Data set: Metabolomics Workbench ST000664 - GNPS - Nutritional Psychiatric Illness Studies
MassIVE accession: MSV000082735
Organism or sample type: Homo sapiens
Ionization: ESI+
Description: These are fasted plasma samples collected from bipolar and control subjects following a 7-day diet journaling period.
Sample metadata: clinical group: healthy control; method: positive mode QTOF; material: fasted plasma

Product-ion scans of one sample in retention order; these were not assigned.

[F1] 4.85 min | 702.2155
<pre>
223.0640[13]
281.0502[17]
341.0185[27]
355.0709[68]
371.1003[62]
429.0881[47]
445.1181[44]
643.2922[72]
644.2947[53]
702.2137[100]
</pre>

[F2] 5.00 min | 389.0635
<pre>
116.9680[22]
134.9772[4]
195.0360[100]
371.0520[23]
372.2334[1]
389.0660[8]
</pre>

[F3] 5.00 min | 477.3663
<pre>
59.0617[100]
59.0891[6]
133.0865[14]
</pre>

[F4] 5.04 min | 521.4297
<pre>
59.0626[27]
147.0208[6]
147.1161[4]
165.0267[3]
195.0343[13]
361.0944[9]
417.1603[86]
504.3003[4]
504.4221[3]
521.4318[100]
</pre>

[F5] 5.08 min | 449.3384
<pre>
59.0621[100]
239.0004[4]
346.3157[2]
414.2978[7]
431.3966[4]
449.3338[73]
</pre>

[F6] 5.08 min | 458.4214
<pre>
98.0953[1]
114.0900[1]
156.1383[3]
174.1481[11]
192.1594[1]
325.3105[14]
423.3547[1]
440.4050[1]
441.3263[1]
458.4190[100]
</pre>

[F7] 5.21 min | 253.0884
<pre>
59.0628[39]
88.9375[2]
114.9525[2]
116.9685[68]
134.9783[6]
152.9883[3]
195.0363[100]
253.0888[11]
</pre>

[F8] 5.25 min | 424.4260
<pre>
59.0621[90]
89.0628[16]
133.0843[10]
149.0222[10]
177.1136[13]
239.1493[95]
364.1941[27]
407.3268[9]
407.3432[41]
424.4236[100]
</pre>

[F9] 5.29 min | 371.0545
<pre>
59.0618[41]
116.9683[37]
129.0549[10]
195.0349[80]
232.9768[14]
268.9502[8]
293.0016[10]
310.9915[8]
329.0074[20]
371.0539[100]
</pre>

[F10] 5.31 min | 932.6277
<pre>
259.1690[100]
785.4734[7]
803.4658[20]
841.5201[27]
859.5103[18]
859.5400[31]
872.4836[12]
897.5799[36]
915.5985[74]
932.6223[82]
</pre>

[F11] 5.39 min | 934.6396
<pre>
471.2368[7]
527.3005[13]
581.2363[7]
637.3018[10]
675.3516[7]
693.3643[14]
731.4148[10]
749.4266[24]
805.4891[7]
934.6411[100]
</pre>

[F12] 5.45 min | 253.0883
<pre>
59.0629[42]
88.9384[2]
114.9522[2]
116.9682[61]
134.9792[6]
152.9904[3]
195.0365[100]
253.0907[10]
</pre>

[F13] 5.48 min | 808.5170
<pre>
184.0744[13]
540.4747[17]
603.5436[2]
625.5096[2]
643.4250[7]
664.4738[28]
723.5411[100]
746.5092[6]
749.5089[5]
808.5189[75]
</pre>

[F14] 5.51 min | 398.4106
<pre>
59.0620[100]
149.0234[3]
338.9653[6]
340.3614[8]
363.1743[4]
380.3139[3]
381.2112[10]
381.2668[3]
381.3790[5]
398.4078[36]
</pre>

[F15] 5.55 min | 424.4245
<pre>
59.0625[100]
89.0603[4]
133.0905[4]
149.0219[7]
239.1530[28]
364.2032[6]
365.1330[6]
389.2721[5]
407.3344[20]
424.4273[52]
</pre>

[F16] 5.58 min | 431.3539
<pre>
116.9677[20]
165.0909[18]
166.0947[23]
167.0701[25]
167.0974[6]
195.0351[60]
206.1254[7]
207.1027[6]
237.0838[100]
413.3695[9]
</pre>

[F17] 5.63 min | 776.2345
<pre>
184.0736[9]
281.0537[13]
341.0165[16]
355.0694[38]
371.1004[38]
429.0889[20]
445.1215[20]
503.1061[12]
741.1902[9]
776.2341[100]
</pre>

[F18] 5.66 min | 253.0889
<pre>
59.0631[36]
88.9390[2]
114.9523[2]
116.9682[63]
134.9790[6]
152.9886[2]
195.0368[100]
253.0916[10]
</pre>

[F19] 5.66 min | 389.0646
<pre>
116.9673[27]
134.9788[4]
152.9896[3]
195.0364[100]
329.0074[1]
329.0253[1]
371.0565[20]
389.0637[7]
</pre>

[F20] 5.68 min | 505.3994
<pre>
59.0622[42]
429.3735[5]
445.3721[1]
505.4032[100]
</pre>

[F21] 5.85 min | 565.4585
<pre>
59.0617[7]
195.0359[36]
268.9512[6]
310.9982[7]
329.0101[14]
353.0449[6]
371.0547[100]
489.3959[19]
550.4338[9]
565.4525[40]
</pre>

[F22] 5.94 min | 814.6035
<pre>
184.0730[13]
629.5386[6]
631.4696[4]
755.4637[4]
756.5533[100]
814.6035[19]
</pre>

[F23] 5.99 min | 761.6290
<pre>
184.0736[27]
685.5665[1]
703.5751[100]
761.6177[20]
</pre>

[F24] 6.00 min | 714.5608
<pre>
125.0014[2]
184.0737[35]
502.5020[5]
520.5050[4]
542.4957[24]
573.5035[2]
666.4830[42]
703.5748[100]
711.8057[2]
714.5507[16]
</pre>

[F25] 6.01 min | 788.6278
<pre>
184.0733[17]
542.4951[2]
603.5332[8]
647.5055[6]
666.4914[1]
728.2092[1]
730.5347[13]
780.5482[1]
786.0864[1]
788.6254[100]
</pre>

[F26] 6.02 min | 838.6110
<pre>
184.0741[13]
780.5554[100]
838.6085[16]
</pre>

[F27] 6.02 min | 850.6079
<pre>
184.0739[15]
667.4871[2]
667.5362[2]
726.5479[4]
763.4550[5]
780.5375[2]
780.5787[3]
792.5547[100]
832.5753[2]
850.6093[30]
</pre>

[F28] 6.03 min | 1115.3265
<pre>
542.4990[4]
666.4684[5]
666.4959[7]
703.5736[3]
725.5544[100]
726.5544[5]
743.4404[2]
743.4702[2]
802.5394[21]
1115.3354[57]
</pre>

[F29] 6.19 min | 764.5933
<pre>
184.0727[33]
330.2801[3]
337.2656[3]
339.2873[4]
491.3719[3]
579.5385[17]
619.4799[2]
623.5025[56]
706.5391[100]
706.5957[7]
</pre>

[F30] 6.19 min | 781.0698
<pre>
100.1139[4]
124.9990[5]
184.0729[100]
185.0773[5]
597.4788[6]
681.4766[13]
682.4763[4]
725.5494[8]
756.5548[4]
779.5404[5]
</pre>

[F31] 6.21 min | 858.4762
<pre>
184.0741[47]
185.0790[14]
427.2563[31]
573.3126[45]
573.3417[12]
707.3849[17]
751.5799[26]
827.5160[28]
841.4395[14]
858.4818[100]
</pre>

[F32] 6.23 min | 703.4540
<pre>
124.9991[1]
184.0733[62]
685.5606[2]
701.3218[1]
703.4547[100]
</pre>

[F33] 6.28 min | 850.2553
<pre>
281.0494[8]
297.0799[4]
341.0186[9]
355.0702[38]
371.1020[28]
429.0874[17]
445.1167[19]
503.1056[5]
815.2065[9]
850.2527[100]
</pre>

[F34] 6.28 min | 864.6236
<pre>
184.0733[10]
806.5681[100]
864.6223[13]
</pre>

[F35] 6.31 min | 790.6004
<pre>
184.0738[19]
649.5239[3]
732.5543[100]
790.5906[45]
</pre>

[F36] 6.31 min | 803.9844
<pre>
184.0738[62]
185.0796[7]
621.4600[2]
621.4868[10]
745.4554[4]
745.4847[6]
745.5538[12]
782.5740[91]
783.5727[100]
784.5833[61]
</pre>

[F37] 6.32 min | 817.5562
<pre>
184.0748[27]
645.4871[10]
759.5687[60]
769.4839[14]
805.5546[6]
806.5688[100]
807.5706[7]
808.5685[5]
809.5882[5]
810.5901[5]
</pre>

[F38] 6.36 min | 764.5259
<pre>
184.0734[8]
579.5355[25]
623.5042[94]
764.5343[100]
</pre>

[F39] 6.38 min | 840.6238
<pre>
184.0738[12]
782.5691[100]
840.6232[13]
</pre>

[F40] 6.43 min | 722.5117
<pre>
184.0737[9]
185.0726[2]
186.0797[2]
285.2205[1]
359.2609[22]
364.2601[15]
438.3097[1]
482.2695[1]
581.4937[9]
722.5210[100]
</pre>

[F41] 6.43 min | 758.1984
<pre>
86.0982[4]
125.0009[9]
184.0741[100]
184.9632[6]
185.1681[2]
478.3313[2]
496.3414[7]
502.3278[3]
575.5038[3]
756.1375[19]
</pre>

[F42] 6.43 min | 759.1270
<pre>
86.0983[4]
125.0007[7]
166.0630[1]
184.0737[100]
185.0765[15]
496.3415[2]
756.1305[3]
757.1359[3]
</pre>

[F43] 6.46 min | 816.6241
<pre>
184.0736[14]
758.5676[100]
816.6210[13]
</pre>

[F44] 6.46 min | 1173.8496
<pre>
758.5668[100]
759.5742[45]
780.5511[97]
781.5536[53]
782.5709[72]
783.5687[28]
806.5657[34]
808.5843[36]
830.5698[46]
1173.8488[67]
</pre>

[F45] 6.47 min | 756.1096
<pre>
60.0831[2]
184.0737[100]
185.0768[3]
732.5536[6]
753.5665[6]
</pre>

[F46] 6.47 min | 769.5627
<pre>
184.0735[20]
575.5067[3]
580.5386[22]
597.4853[11]
721.4775[14]
758.5679[100]
759.5721[5]
760.5741[3]
761.5868[3]
769.5695[24]
</pre>

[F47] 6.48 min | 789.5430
<pre>
184.0746[13]
478.3272[11]
502.3319[7]
526.3317[4]
604.5361[2]
604.5527[3]
661.4283[4]
759.5662[2]
782.5626[2]
789.5468[100]
</pre>

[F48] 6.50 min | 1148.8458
<pre>
184.0735[9]
721.4858[6]
722.4863[3]
758.5678[100]
759.5712[34]
760.5766[4]
780.5508[98]
781.5555[52]
782.5698[9]
1148.8462[41]
</pre>

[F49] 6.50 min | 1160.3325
<pre>
184.0736[3]
597.4806[4]
721.4738[7]
722.4785[4]
758.5673[37]
780.5488[100]
781.5522[38]
782.5638[30]
804.5518[27]
1160.3406[79]
</pre>

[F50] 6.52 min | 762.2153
<pre>
124.9999[4]
184.0732[100]
185.0768[40]
186.0782[29]
187.0826[5]
747.5733[5]
748.5752[5]
758.5760[7]
759.5782[8]
760.5815[5]
</pre>

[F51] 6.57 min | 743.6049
<pre>
184.0732[25]
601.5175[3]
602.5215[40]
725.5888[1]
743.6017[100]
</pre>

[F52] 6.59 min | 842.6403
<pre>
184.0737[11]
784.5846[100]
842.6373[17]
</pre>

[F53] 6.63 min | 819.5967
<pre>
184.0729[16]
636.5067[4]
760.4872[3]
760.5756[8]
761.5787[49]
784.5806[4]
806.5715[5]
807.5740[4]
808.5825[9]
819.5980[100]
</pre>

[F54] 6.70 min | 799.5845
<pre>
184.0739[20]
185.0753[4]
186.0773[3]
411.0524[3]
773.5757[3]
784.5823[17]
785.5936[8]
796.5886[14]
797.5912[11]
799.5941[100]
</pre>

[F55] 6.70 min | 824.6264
<pre>
184.0739[13]
766.5754[100]
824.6213[23]
</pre>

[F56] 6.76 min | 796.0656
<pre>
184.0728[100]
623.5022[5]
736.4983[5]
747.4907[6]
748.5006[5]
766.5725[5]
780.5500[4]
784.5856[39]
785.5888[34]
796.0737[15]
</pre>

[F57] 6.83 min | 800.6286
<pre>
184.0731[18]
742.5746[100]
782.5693[2]
794.5779[1]
</pre>

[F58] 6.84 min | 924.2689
<pre>
281.0499[5]
341.0186[8]
355.0697[25]
371.1014[24]
429.0887[18]
445.1203[13]
503.1082[3]
519.1281[2]
889.2338[11]
924.2682[100]
</pre>

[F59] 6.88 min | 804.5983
<pre>
184.0729[56]
504.3389[3]
619.5684[3]
621.4832[23]
745.4766[29]
745.5971[6]
746.5836[100]
757.6218[4]
760.5831[20]
780.5720[3]
</pre>

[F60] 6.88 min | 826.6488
<pre>
184.0735[13]
766.5940[2]
768.5896[100]
826.6412[16]
</pre>

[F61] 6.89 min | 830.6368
<pre>
184.0738[15]
647.5018[6]
771.4880[8]
772.5822[100]
808.5883[2]
809.5600[2]
810.6042[2]
</pre>

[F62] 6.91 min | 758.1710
<pre>
125.0008[2]
184.0739[100]
185.0774[2]
</pre>

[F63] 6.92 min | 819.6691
<pre>
184.0739[13]
185.0768[2]
760.5861[8]
761.5894[100]
782.5684[2]
</pre>

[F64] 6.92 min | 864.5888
<pre>
184.0725[5]
540.3120[3]
599.5021[7]
723.4941[18]
760.5742[1]
761.5935[6]
782.5703[88]
804.0079[2]
806.5734[61]
864.5771[100]
</pre>

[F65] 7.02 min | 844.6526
<pre>
184.0735[11]
786.6003[100]
844.6511[18]
</pre>

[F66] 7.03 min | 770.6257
<pre>
184.0734[100]
185.0764[3]
341.3054[3]
342.3082[5]
627.5323[7]
628.5389[10]
629.5410[88]
768.1235[3]
</pre>

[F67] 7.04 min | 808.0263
<pre>
184.0736[53]
185.0755[6]
603.5364[3]
625.5159[12]
749.5115[17]
782.5734[4]
783.5718[3]
786.6014[73]
787.6047[100]
788.6071[37]
</pre>

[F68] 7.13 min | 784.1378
<pre>
184.0731[100]
185.0779[4]
600.5012[4]
724.4976[4]
759.5755[4]
760.5803[8]
762.5881[4]
780.5612[5]
781.5532[4]
782.5682[8]
</pre>

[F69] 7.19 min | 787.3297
<pre>
125.0002[3]
184.0741[100]
185.0773[23]
785.0784[7]
</pre>

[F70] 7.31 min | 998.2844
<pre>
281.0525[4]
341.0176[6]
355.0701[20]
371.1016[19]
429.0912[13]
445.1209[13]
503.1076[9]
519.1417[2]
963.2622[9]
998.2916[100]
</pre>

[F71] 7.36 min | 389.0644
<pre>
116.9682[27]
134.9790[5]
152.9896[3]
195.0373[100]
329.0090[1]
371.0589[19]
389.0681[5]
</pre>

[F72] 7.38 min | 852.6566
<pre>
184.0725[14]
578.5129[1]
753.5471[1]
790.4932[1]
790.5273[2]
792.5139[4]
794.6033[100]
796.6196[2]
849.9482[1]
852.6661[28]
</pre>

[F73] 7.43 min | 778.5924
<pre>
361.2755[12]
387.2910[100]
389.3084[5]
392.2946[39]
418.3116[9]
510.3004[7]
579.5388[11]
637.5578[50]
720.5840[16]
760.5601[6]
</pre>

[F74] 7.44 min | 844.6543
<pre>
184.0741[12]
784.5805[2]
785.5491[1]
785.6440[1]
786.6045[100]
844.6476[28]
</pre>

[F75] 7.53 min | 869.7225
<pre>
184.0738[16]
784.5839[5]
810.5964[3]
811.5950[11]
811.6683[100]
</pre>

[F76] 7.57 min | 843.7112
<pre>
184.0732[14]
660.5359[1]
784.5242[3]
785.6548[100]
786.6035[1]
</pre>

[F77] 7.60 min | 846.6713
<pre>
184.0740[11]
788.6188[100]
846.6604[33]
</pre>

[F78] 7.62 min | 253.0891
<pre>
59.0629[43]
88.9367[2]
114.9513[2]
116.9684[71]
134.9784[7]
152.9897[3]
195.0366[100]
253.0892[12]
</pre>

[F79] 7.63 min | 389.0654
<pre>
116.9683[26]
134.9790[4]
152.9898[2]
195.0365[100]
329.0070[1]
371.0552[21]
389.0660[7]
</pre>

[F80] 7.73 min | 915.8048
<pre>
59.0628[7]
195.0361[11]
253.0891[31]
601.4022[3]
721.5079[100]
811.5956[3]
833.6484[4]
857.4714[4]
857.4998[3]
915.8123[56]
</pre>

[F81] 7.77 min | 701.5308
<pre>
59.0634[26]
184.0757[8]
431.2871[5]
581.5452[2]
595.9398[4]
616.4984[14]
641.5149[26]
643.5371[2]
684.5493[6]
701.5306[100]
</pre>

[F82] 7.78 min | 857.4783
<pre>
116.9668[2]
184.0735[7]
195.0364[43]
638.5889[5]
762.5187[6]
792.5625[3]
799.6650[33]
821.6390[3]
822.6511[3]
857.4877[100]
</pre>

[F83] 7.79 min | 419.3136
<pre>
71.0868[8]
127.1506[11]
149.0237[38]
162.9482[14]
167.0330[11]
222.0125[7]
262.2555[8]
314.9875[16]
410.3067[18]
419.3121[100]
</pre>

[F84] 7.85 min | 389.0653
<pre>
116.9679[25]
134.9780[4]
152.9894[2]
195.0360[100]
329.0096[1]
371.0536[21]
389.0648[7]
</pre>

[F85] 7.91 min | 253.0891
<pre>
59.0626[47]
88.9369[3]
114.9516[2]
116.9679[73]
134.9783[6]
152.9891[3]
195.0368[100]
253.0908[10]
</pre>

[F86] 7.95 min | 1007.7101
<pre>
184.0730[12]
813.6846[100]
835.6615[1]
1007.7151[21]
</pre>

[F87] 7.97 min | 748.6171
<pre>
184.0733[15]
311.2918[1]
607.5634[20]
748.6147[100]
</pre>

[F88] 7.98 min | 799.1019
<pre>
184.0722[32]
217.0176[60]
411.0473[100]
605.0759[33]
626.5777[4]
781.0571[4]
787.6688[26]
788.6246[5]
788.6718[20]
799.1118[36]
</pre>

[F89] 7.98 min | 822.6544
<pre>
184.0724[48]
626.5884[13]
639.5883[12]
652.5974[13]
750.5746[31]
763.5765[26]
776.5857[18]
776.6082[15]
809.6475[100]
809.6802[25]
</pre>

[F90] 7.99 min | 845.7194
<pre>
184.0729[18]
785.1695[2]
786.5413[3]
787.5775[3]
787.6677[100]
787.7255[1]
832.6621[1]
845.7201[15]
</pre>

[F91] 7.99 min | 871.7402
<pre>
184.0727[14]
677.5937[1]
811.0685[1]
811.6556[3]
811.6761[2]
812.5659[3]
813.6085[3]
813.6829[100]
871.7400[14]
</pre>

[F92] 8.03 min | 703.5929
<pre>
59.0650[9]
184.0730[40]
195.0358[2]
339.2903[6]
429.3633[3]
447.3079[2]
573.4828[3]
607.4642[7]
618.5171[100]
641.4944[16]
</pre>

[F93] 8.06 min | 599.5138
<pre>
59.0632[29]
89.0615[4]
195.0404[6]
316.2896[3]
433.3122[1]
564.4956[9]
564.5110[9]
599.5142[100]
</pre>

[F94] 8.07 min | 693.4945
<pre>
295.1938[8]
313.2085[2]
321.2108[35]
339.2159[4]
369.2368[4]
377.2361[9]
573.4644[5]
576.5771[8]
633.4787[64]
693.5025[100]
</pre>

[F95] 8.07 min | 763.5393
<pre>
116.9679[7]
134.9922[3]
184.0742[83]
185.0773[15]
195.0362[100]
617.5146[11]
618.5139[7]
</pre>

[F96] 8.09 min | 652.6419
<pre>
59.0626[14]
339.2921[5]
355.2884[3]
547.4724[5]
576.5696[5]
603.5324[2]
617.5336[4]
634.5930[2]
635.3713[1]
652.6346[100]
</pre>

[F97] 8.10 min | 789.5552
<pre>
116.9686[2]
184.0738[100]
185.0770[14]
186.0780[3]
195.0360[56]
771.6671[2]
</pre>

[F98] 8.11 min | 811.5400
<pre>
184.0737[35]
217.0180[37]
617.5145[100]
628.5947[12]
631.6244[8]
752.5928[26]
787.6644[4]
793.6780[23]
809.6459[6]
811.5490[60]
</pre>

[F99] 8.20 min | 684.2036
<pre>
147.0639[1]
207.0333[2]
221.0846[5]
267.0009[2]
281.0551[3]
341.0189[18]
355.0693[12]
400.9838[2]
429.0894[28]
684.2011[100]
</pre>

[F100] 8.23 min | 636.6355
<pre>
59.0628[19]
337.2845[8]
339.2880[22]
430.3803[6]
522.9549[6]
554.4656[65]
601.5063[63]
618.6136[24]
619.5296[12]
636.6398[100]
</pre>
